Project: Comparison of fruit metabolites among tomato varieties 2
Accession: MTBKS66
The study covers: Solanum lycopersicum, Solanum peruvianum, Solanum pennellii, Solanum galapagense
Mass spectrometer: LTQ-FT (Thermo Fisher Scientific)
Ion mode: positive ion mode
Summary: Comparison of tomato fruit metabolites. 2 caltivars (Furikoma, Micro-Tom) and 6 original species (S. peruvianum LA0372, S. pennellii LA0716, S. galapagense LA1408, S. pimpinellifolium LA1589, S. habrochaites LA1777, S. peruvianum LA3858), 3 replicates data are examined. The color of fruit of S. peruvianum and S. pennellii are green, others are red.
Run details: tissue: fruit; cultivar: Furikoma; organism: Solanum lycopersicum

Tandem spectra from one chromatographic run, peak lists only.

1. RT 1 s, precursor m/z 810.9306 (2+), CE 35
736.572 100
680.019 50
1164.466 18
788.023 18
722.533 13
737.417 10
1165.493 10
1065.429 9
665.811 8
1221.479 7
680.884 7
793.915 6
793.180 6
666.447 5

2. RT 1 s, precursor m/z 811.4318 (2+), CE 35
736.761 100
680.282 57
737.492 39
1165.516 20
788.342 17
723.006 15
666.525 14
681.014 12
1164.555 9
1222.524 9
788.984 9
794.000 7
1166.505 7
1066.471 7

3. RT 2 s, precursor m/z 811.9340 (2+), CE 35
737.537 100
680.567 86
736.899 79
788.824 26
666.597 22
794.170 19
723.220 19
1166.507 18
1165.520 15
681.489 13
789.475 10
728.667 9
1223.586 8
1066.557 7

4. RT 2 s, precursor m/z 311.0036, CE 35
283.048 100
247.054 59
269.076 37
245.084 28
282.252 15
267.950 12
205.159 12
246.106 12
203.045 7
204.178 7
210.145 7
248.144 6
209.238 5
202.058 4

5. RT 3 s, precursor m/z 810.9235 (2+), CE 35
736.586 100
680.135 54
788.056 21
1164.486 18
666.014 17
722.522 13
1165.520 11
1065.463 9
793.111 9
1221.512 8
737.455 7
801.650 4
994.412 4
727.697 4

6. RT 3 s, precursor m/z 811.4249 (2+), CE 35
736.950 100
680.214 37
1165.543 17
722.965 17
788.377 15
666.232 12
680.829 12
793.535 8
1222.544 7
1164.560 7
1066.460 6
789.032 5
1166.528 5
737.956 5

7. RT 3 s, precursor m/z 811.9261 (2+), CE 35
737.455 100
680.951 40
736.630 28
788.993 24
680.097 19
1166.505 13
1165.580 11
794.127 10
667.080 10
723.569 10
666.384 6
1164.647 6
1066.555 6
1223.522 6

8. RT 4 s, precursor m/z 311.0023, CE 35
283.008 100
247.064 61
245.060 30
268.996 27
204.981 16
246.135 12
282.124 12
267.945 11
248.051 8
204.037 7
202.995 7
209.090 6
210.104 6
177.048 4

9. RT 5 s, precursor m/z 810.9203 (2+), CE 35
736.334 100
736.965 94
680.020 79
1164.505 29
788.133 27
722.602 21
666.060 21
1165.582 14
1221.493 13
793.515 12
1065.497 11
727.684 9
680.907 7
1066.467 6

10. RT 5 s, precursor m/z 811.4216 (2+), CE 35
737.054 100
680.274 53
736.439 32
1165.519 21
680.953 17
793.655 15
788.320 14
666.216 12
722.785 11
1066.445 9
1164.620 9
1222.525 8
788.927 7
1065.496 7

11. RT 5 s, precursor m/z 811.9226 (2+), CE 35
737.133 100
680.987 42
737.986 25
788.985 21
680.205 18
1166.533 15
794.181 14
723.673 12
1165.650 11
666.664 10
1067.364 7
1223.626 7
802.623 6
1066.333 5

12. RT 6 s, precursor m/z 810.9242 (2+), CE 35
736.358 100
680.078 89
737.124 86
1164.449 28
722.591 24
787.873 22
666.044 17
1165.522 16
1221.525 13
1065.409 12
793.066 8
1066.485 8
788.525 8
794.000 7

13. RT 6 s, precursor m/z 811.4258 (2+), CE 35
736.963 100
680.368 45
788.494 18
1165.557 15
666.200 9
722.918 9
1164.542 7
1222.572 6
793.627 6
1166.540 5
728.117 5
1066.510 5
802.210 3
1065.406 3

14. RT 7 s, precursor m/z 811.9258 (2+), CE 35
737.252 100
680.703 51
788.979 29
737.935 20
736.436 17
1166.542 16
723.517 14
681.452 10
1165.556 10
666.878 10
794.467 9
679.916 9
1164.510 7
1066.488 7

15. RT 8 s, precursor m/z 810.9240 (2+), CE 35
736.296 100
680.036 89
736.952 85
787.814 23
1164.449 23
1165.444 19
788.619 18
793.084 15
666.553 15
722.357 12
1221.482 12
665.816 12
723.013 12
1065.403 11

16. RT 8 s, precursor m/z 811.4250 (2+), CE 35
736.750 100
680.336 57
737.438 30
1165.442 17
788.302 16
723.025 14
666.587 10
793.661 9
1222.604 8
1164.413 7
789.003 7
1066.456 7
665.960 5
1166.434 5

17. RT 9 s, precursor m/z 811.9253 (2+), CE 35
737.333 100
680.596 77
738.052 35
736.693 34
789.056 28
1166.537 20
794.073 18
723.461 16
1165.529 15
666.878 15
681.367 10
1223.478 9
666.098 9
1066.569 9

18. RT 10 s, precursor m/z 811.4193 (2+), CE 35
736.933 100
680.299 43
788.467 15
722.897 14
1165.543 13
666.279 12
681.063 9
793.826 9
1164.515 6
1222.509 6
1066.406 6
728.055 5
1166.529 5
737.979 4

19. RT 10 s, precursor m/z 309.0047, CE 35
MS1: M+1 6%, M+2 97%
281.048 100
245.055 80
266.938 35
203.067 19
246.115 15
265.905 14
280.074 13
202.061 12
209.000 11
244.091 10
210.157 10
175.005 4
176.073 4

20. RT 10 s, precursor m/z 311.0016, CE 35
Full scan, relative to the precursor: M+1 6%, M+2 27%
283.051 100
247.077 55
269.004 33
245.054 28
205.023 14
246.124 13
267.898 13
282.130 13
248.143 9
202.993 8
203.981 7
210.157 7
209.202 4
244.250 4

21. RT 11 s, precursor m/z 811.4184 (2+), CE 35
736.794 100
680.207 55
737.495 44
788.535 30
1165.553 22
681.056 16
722.804 15
666.209 14
1164.489 11
793.612 9
1066.465 8
728.120 7
1166.534 7
1222.513 7

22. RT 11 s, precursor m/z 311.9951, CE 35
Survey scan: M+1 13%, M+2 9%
284.026 100
246.085 58
269.998 40
248.133 30
204.058 17
205.963 11
247.146 7
211.194 6
177.003 6
210.141 5
249.133 4
242.029 4
209.152 3

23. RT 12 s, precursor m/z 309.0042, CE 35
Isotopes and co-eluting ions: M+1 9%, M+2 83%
281.041 100
245.094 100
266.915 42
202.952 27
246.082 18
280.226 16
265.887 14
201.950 13
244.139 12
210.144 12
209.102 9
175.018 5
176.026 4
181.100 3

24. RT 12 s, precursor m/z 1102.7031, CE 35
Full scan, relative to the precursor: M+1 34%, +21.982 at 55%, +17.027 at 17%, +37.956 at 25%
666.207 100
665.212 73
1084.581 42
1044.168 22
486.274 20
648.407 20
647.415 19
485.197 14
607.249 12
893.338 9
892.262 7
989.434 7
1074.562 7
504.325 6

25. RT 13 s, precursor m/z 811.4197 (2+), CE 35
736.767 100
680.207 50
737.471 30
788.306 19
680.901 15
1165.535 15
722.798 13
666.411 12
793.977 10
1164.569 9
1222.552 7
1066.530 7
728.120 7
788.971 7

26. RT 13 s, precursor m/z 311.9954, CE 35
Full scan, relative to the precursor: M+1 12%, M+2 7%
283.989 100
246.091 55
269.960 53
248.052 28
203.942 18
205.927 10
247.122 9
176.991 6
211.134 6
210.113 5
249.111 4

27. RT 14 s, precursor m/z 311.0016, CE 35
283.010 100
247.142 64
268.955 37
245.061 35
282.158 15
205.040 15
268.035 15
246.098 13
248.166 11
204.023 10
210.149 8
203.068 7
209.136 6
212.130 3

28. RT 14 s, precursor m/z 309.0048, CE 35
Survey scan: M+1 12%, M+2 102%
281.023 100
245.071 89
266.968 28
203.011 20
280.232 13
246.107 12
244.164 11
202.045 10
210.122 9
209.085 8
265.970 8
176.143 5
175.110 4
181.072 3

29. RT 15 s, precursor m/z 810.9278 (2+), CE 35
736.527 100
679.848 35
788.043 22
1164.528 16
680.451 16
665.894 13
722.527 11
737.411 9
1165.497 9
793.272 9
1221.520 7
1065.434 6
727.613 4
994.602 4

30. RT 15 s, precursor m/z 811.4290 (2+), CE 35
736.917 100
680.262 38
788.477 23
1165.515 14
680.964 11
793.591 10
666.234 10
722.780 8
1222.475 6
728.106 6
1066.470 6
1166.562 5
1164.458 5
723.478 4

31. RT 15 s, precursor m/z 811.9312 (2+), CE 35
737.477 100
680.932 44
736.738 44
680.156 21
788.936 20
1166.548 18
723.479 12
1165.534 11
666.845 7
666.089 7
794.137 7
1223.565 6
1164.469 5
1066.418 5

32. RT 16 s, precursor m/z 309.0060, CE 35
281.004 100
245.051 90
266.963 29
203.077 20
246.102 15
266.019 11
244.024 10
280.079 10
201.999 10
210.139 9
209.116 8
176.066 6
181.137 3

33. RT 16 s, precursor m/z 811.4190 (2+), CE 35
736.782 100
680.385 63
737.438 34
788.542 26
666.331 22
722.980 17
1165.485 17
794.064 9
728.515 8
1222.488 7
1164.509 7
1166.488 7
1066.413 6
1223.556 5

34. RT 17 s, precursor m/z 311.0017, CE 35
283.047 100
247.059 63
269.048 35
245.069 32
205.123 16
282.239 16
268.051 15
246.063 11
204.061 8
203.015 8
248.101 7
209.054 6
210.129 6
202.045 5

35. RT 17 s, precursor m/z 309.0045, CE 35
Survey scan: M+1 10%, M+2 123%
280.974 100
245.067 94
266.952 37
203.032 23
246.065 15
244.162 14
280.003 13
202.007 12
265.927 12
209.251 10
210.242 9
176.037 5
175.000 5
181.102 4

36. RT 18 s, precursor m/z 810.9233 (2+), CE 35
737.008 100
736.268 83
680.469 49
679.821 47
1164.484 24
722.653 23
666.079 22
787.972 22
1165.498 20
1065.490 16
1221.464 14
788.645 11
994.376 10
793.253 10

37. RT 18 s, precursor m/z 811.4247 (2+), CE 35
736.824 100
680.443 46
737.543 21
1165.522 20
788.338 16
666.436 15
723.067 14
679.834 12
793.520 8
1164.487 7
1066.462 7
1166.558 6
788.983 6
1222.563 6

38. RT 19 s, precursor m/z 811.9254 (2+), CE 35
737.514 100
680.943 57
736.826 52
788.860 28
680.161 23
1166.530 15
794.127 14
723.546 12
1165.565 11
666.939 10
1223.603 9
789.578 8
722.791 8
1164.544 7

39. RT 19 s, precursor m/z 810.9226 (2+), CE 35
736.509 100
680.482 27
679.826 24
1164.415 16
788.060 15
722.626 14
737.509 12
665.989 12
1165.492 11
793.328 10
1065.415 8
1221.444 6
727.736 6
1222.510 5

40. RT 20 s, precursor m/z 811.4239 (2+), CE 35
736.778 100
680.210 55
737.473 38
788.458 27
681.012 15
1165.561 14
793.677 14
666.276 12
722.781 11
1164.588 11
1222.556 9
728.072 6
1066.495 6
1166.536 6

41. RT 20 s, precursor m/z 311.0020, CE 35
283.083 100
247.115 58
268.915 37
245.008 31
204.973 16
267.940 14
246.215 13
282.120 12
248.181 9
204.076 7
210.120 6
203.087 6
177.977 5
209.100 4

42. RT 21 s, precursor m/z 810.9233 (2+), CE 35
736.585 100
680.062 49
1164.506 19
788.050 17
666.078 14
722.600 12
1165.507 9
737.436 8
1065.497 7
680.963 6
793.135 6
1221.468 5
793.792 5
1222.557 5

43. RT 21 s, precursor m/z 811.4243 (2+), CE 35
736.754 100
680.247 59
737.523 38
788.521 27
681.020 20
1165.475 20
666.280 14
723.115 12
794.001 8
1066.505 8
1222.578 7
1166.466 7
1164.497 6
727.781 4

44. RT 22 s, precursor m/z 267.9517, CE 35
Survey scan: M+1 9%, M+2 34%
240.067 100
204.104 39
201.974 18
166.059 7
167.137 5
175.973 5
168.039 3

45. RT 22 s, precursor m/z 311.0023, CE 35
283.056 100
247.046 55
268.968 36
245.098 29
204.994 15
282.159 13
267.907 12
246.065 12
248.117 10
209.123 7
203.088 6
203.966 6
210.192 6
244.129 4

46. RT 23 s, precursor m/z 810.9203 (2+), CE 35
736.536 100
680.011 46
788.102 18
1164.506 18
722.568 12
737.360 12
1165.544 9
665.796 9
793.123 8
1221.474 7
680.904 7
1065.453 6
1222.534 5
666.609 5

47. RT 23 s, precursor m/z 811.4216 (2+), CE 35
736.765 100
680.237 48
737.450 29
1165.522 16
788.339 15
666.200 14
681.070 13
722.776 11
1164.690 10
794.032 9
1222.549 9
789.004 7
1066.486 6
1166.462 6

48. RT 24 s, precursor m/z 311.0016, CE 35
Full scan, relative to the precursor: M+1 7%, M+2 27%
283.046 100
247.104 64
245.094 32
269.033 31
282.251 14
205.045 14
246.268 14
267.957 11
248.168 9
203.964 8
210.196 6
202.990 6
178.045 5
209.139 5

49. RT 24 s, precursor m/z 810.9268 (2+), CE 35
736.536 100
680.052 41
787.989 17
1164.555 15
666.000 13
722.558 12
737.380 11
793.137 9
680.941 9
1165.534 7
1065.542 7
1221.480 5
788.965 4
793.927 4

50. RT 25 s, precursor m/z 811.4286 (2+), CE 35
737.009 100
680.480 46
1165.530 18
736.383 17
788.293 16
679.851 13
666.528 10
723.243 9
793.619 8
1164.453 8
1066.465 6
1222.544 6
788.994 6
1065.417 5

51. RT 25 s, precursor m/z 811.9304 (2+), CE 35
737.462 100
680.963 46
736.692 31
788.853 22
680.148 20
1166.560 16
666.932 11
723.506 11
1165.524 9
666.169 7
1164.538 7
789.508 7
793.790 6
794.393 6

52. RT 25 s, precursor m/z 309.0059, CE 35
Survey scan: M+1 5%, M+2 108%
245.097 100
281.018 94
266.989 33
203.000 20
280.143 12
246.159 12
265.929 11
210.181 10
202.024 9
244.063 9
209.113 8
176.090 5
175.099 5

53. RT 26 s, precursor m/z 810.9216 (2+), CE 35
736.542 100
679.854 31
680.490 19
788.089 18
1164.476 15
666.046 12
737.404 12
1165.517 9
722.390 8
1065.498 8
793.198 7
723.095 7
1221.504 5
727.496 4

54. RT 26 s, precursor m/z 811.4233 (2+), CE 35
736.731 100
680.239 57
737.432 49
788.559 29
1165.481 22
681.012 18
722.793 16
793.649 11
666.211 10
1222.591 9
1066.462 8
1166.533 8
728.494 8
1164.532 6

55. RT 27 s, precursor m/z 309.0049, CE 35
281.030 100
245.038 86
266.997 29
202.990 20
244.190 15
280.061 13
246.123 13
265.949 12
202.117 11
209.155 8
210.185 7
176.043 6
174.958 4

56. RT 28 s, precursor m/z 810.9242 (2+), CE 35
736.266 100
680.049 95
737.059 87
1164.489 28
788.034 28
1165.504 20
1221.538 17
665.851 16
1065.435 16
727.598 13
722.273 11
680.927 11
666.478 11
722.947 11

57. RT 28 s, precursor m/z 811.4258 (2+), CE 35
736.800 100
680.565 52
737.477 31
788.487 26
1165.508 20
679.929 19
666.500 13
723.040 12
1222.478 9
1164.536 9
793.985 8
1066.428 7
1166.536 6
793.245 5

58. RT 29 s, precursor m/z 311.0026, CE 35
283.005 100
247.001 66
269.023 41
245.052 33
282.232 18
267.956 15
204.987 12
248.089 10
246.029 9
204.154 8
203.082 8
210.056 6
209.194 5
244.082 4

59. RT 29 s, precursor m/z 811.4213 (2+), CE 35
736.786 100
680.256 52
737.465 35
788.474 27
1165.555 18
680.991 16
722.716 13
666.214 11
793.548 10
1222.474 9
1164.494 8
1066.518 7
1166.539 6
728.061 5

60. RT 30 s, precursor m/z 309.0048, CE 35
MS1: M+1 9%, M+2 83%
281.017 100
245.070 96
267.027 30
203.010 22
202.028 14
246.138 13
244.166 13
280.070 11
266.042 11
209.116 9
210.160 9
176.108 6
174.963 5

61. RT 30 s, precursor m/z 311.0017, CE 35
282.977 100
247.039 52
268.925 37
244.997 28
267.953 14
204.997 11
246.012 11
248.164 9
281.970 9
204.051 8
202.997 7
210.118 6
209.129 6
211.176 4

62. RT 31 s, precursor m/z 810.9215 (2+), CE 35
737.086 100
680.076 99
736.295 97
788.069 37
1164.514 34
666.007 26
722.672 23
1165.586 15
1065.536 15
680.827 13
793.075 12
727.794 8
994.467 8
1221.523 8

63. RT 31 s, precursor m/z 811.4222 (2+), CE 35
736.773 100
680.192 46
737.488 31
1165.487 22
788.661 20
680.934 15
666.124 11
722.709 10
1164.507 9
793.497 9
1066.413 7
1222.553 7
728.071 4
1221.617 4

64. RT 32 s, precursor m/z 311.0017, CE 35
282.998 100
247.015 61
268.979 33
245.051 33
205.106 14
282.094 12
267.983 11
246.021 10
204.103 9
248.063 8
203.025 7
209.041 6
210.046 6
201.907 4

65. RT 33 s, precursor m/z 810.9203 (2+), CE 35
736.556 100
679.831 30
680.448 25
788.072 19
1164.519 16
666.053 15
793.432 9
723.055 8
1221.546 8
1165.554 8
737.463 8
1065.418 7
722.375 7
994.459 5

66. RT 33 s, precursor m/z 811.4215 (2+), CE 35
736.777 100
680.235 52
737.402 27
788.480 19
1165.574 17
722.978 16
680.982 15
666.476 12
793.726 12
1164.757 11
1222.421 7
727.977 7
1066.526 7
1166.494 7

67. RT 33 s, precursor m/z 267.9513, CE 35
239.980 100
203.970 37
202.010 17
166.043 7
168.091 5
167.026 4
176.074 4

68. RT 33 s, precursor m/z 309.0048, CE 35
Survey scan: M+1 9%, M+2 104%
280.990 100
245.085 88
267.020 34
202.985 21
246.162 14
244.203 14
201.981 14
280.134 12
266.021 12
210.098 10
209.175 8
175.038 6
176.046 5

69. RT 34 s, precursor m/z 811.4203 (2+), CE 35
736.912 100
680.274 40
788.590 18
1165.547 17
722.956 16
1164.623 9
666.148 9
737.951 7
680.932 7
1222.558 6
1166.554 6
793.523 5
681.557 4
727.712 4

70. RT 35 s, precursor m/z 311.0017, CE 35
282.972 100
247.086 57
269.012 30
245.075 29
204.978 13
267.960 11
246.089 10
282.028 9
204.046 7
248.217 7
203.013 7
209.103 6
210.201 6
178.078 4

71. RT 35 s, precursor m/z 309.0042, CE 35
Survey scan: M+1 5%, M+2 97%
281.015 100
245.079 91
267.034 29
203.094 22
246.123 16
244.104 13
202.024 12
265.954 11
209.048 11
280.023 10
210.101 8
176.048 6
174.925 4
181.139 3

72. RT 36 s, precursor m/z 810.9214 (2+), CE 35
736.334 100
737.080 74
679.888 53
680.584 40
788.096 32
1164.506 28
722.613 21
666.027 19
1165.534 17
1065.455 15
1221.521 9
793.353 8
727.859 7
994.423 7

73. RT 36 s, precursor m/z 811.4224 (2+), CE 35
736.910 100
680.263 39
723.039 17
1165.544 14
788.425 14
680.979 12
666.380 11
1164.558 7
793.646 7
1222.575 6
802.223 5
1066.406 4
1166.569 4
995.495 4

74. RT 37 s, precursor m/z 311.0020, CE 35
283.077 100
247.085 59
269.067 32
245.079 26
267.996 14
205.110 11
282.023 11
246.131 10
248.124 8
203.049 8
204.095 7
210.146 6
209.111 5
244.126 4

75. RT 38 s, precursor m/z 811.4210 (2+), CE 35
737.037 100
680.371 58
788.501 26
736.418 24
722.956 20
1165.514 17
666.522 14
1164.502 9
793.638 9
1222.527 7
1066.497 7
728.105 5
737.901 5
1065.472 5

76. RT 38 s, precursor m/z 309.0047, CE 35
281.041 100
245.076 91
266.953 27
202.976 20
246.186 13
280.034 12
201.965 11
266.047 11
244.075 10
210.110 9
209.074 8
176.074 4
175.002 4

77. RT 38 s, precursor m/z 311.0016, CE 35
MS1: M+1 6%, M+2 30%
282.985 100
247.061 48
269.022 42
245.039 28
205.010 13
246.145 12
282.167 12
267.925 11
248.102 8
210.208 7
208.963 6
204.006 6
203.091 6
202.152 4

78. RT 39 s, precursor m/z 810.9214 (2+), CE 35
736.982 100
736.328 88
679.791 45
680.452 42
1164.474 30
666.056 27
722.585 19
1165.471 19
787.887 17
793.170 16
1065.462 14
788.527 14
1221.517 11
994.473 9

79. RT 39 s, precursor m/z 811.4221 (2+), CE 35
736.994 100
680.486 39
788.536 18
1165.526 16
722.983 12
666.234 11
1222.514 8
679.788 7
1164.534 7
1066.442 6
793.661 5
1166.585 5
728.061 5
802.159 5

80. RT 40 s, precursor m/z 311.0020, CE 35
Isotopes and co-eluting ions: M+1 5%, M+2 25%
282.983 100
247.029 58
268.959 33
245.072 31
205.029 15
246.186 11
267.968 11
282.005 11
204.098 7
210.062 7
209.067 7
248.125 6
203.066 6
212.229 4

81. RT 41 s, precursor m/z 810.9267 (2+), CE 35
736.536 100
679.829 27
680.468 25
1164.486 15
788.581 13
666.068 12
787.814 11
722.580 11
1165.445 8
737.403 8
1221.491 8
793.192 6
1065.404 6
1222.512 5

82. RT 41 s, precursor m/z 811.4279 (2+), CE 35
736.920 100
680.173 38
788.483 17
1165.506 15
680.964 13
722.937 11
666.196 10
1164.393 6
737.888 6
1066.502 6
1222.553 6
793.718 5
1166.658 4
802.192 4

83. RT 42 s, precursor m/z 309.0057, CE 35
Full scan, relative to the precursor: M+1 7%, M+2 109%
281.043 100
245.022 91
267.058 29
203.034 21
280.178 13
202.034 12
246.145 11
266.003 10
244.003 9
209.138 8
210.113 8
176.100 6
174.997 4

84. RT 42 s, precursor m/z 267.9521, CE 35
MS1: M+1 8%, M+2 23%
239.947 100
204.068 32
201.964 17
166.105 6
167.065 5
176.011 5
168.103 3
225.038 3

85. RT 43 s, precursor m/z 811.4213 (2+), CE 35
736.747 100
680.266 59
737.461 47
788.438 22
1165.504 20
666.506 16
680.981 16
722.798 15
1164.498 10
794.042 10
1066.487 9
1222.559 9
801.988 8
1166.599 7

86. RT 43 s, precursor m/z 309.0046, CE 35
281.020 100
245.090 91
266.904 27
203.034 22
246.150 13
201.993 12
280.150 11
210.169 11
265.917 10
244.195 9
209.148 8
176.102 7
175.086 4
180.957 4

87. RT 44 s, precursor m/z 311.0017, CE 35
282.992 100
247.067 61
269.010 30
245.062 27
205.079 14
267.883 11
282.105 10
246.150 10
248.188 8
203.008 7
210.122 7
204.009 6
209.226 6
178.064 4

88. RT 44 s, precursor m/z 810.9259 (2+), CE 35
736.534 100
680.050 47
788.116 21
1164.482 16
722.552 12
666.099 12
737.381 11
1165.488 9
793.521 8
1221.515 7
1065.407 7
680.922 5
994.449 5
1222.549 4

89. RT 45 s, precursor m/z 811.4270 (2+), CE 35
736.770 100
680.233 63
737.535 35
788.518 25
722.924 19
1165.480 17
666.281 15
681.057 14
728.430 9
794.034 8
1164.463 8
1222.667 8
793.228 8
1066.455 8

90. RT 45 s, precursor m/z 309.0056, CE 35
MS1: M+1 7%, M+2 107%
281.015 100
245.051 82
266.933 36
203.074 20
246.013 14
265.920 12
244.060 12
201.993 9
280.031 8
210.101 7
209.110 7
176.095 6
175.133 4
181.202 4

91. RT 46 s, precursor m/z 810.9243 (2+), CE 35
736.595 100
680.034 54
1164.451 16
787.857 11
665.813 9
788.631 9
1065.411 8
1165.476 8
722.349 8
793.134 8
737.457 7
723.062 7
666.517 6
1221.513 6
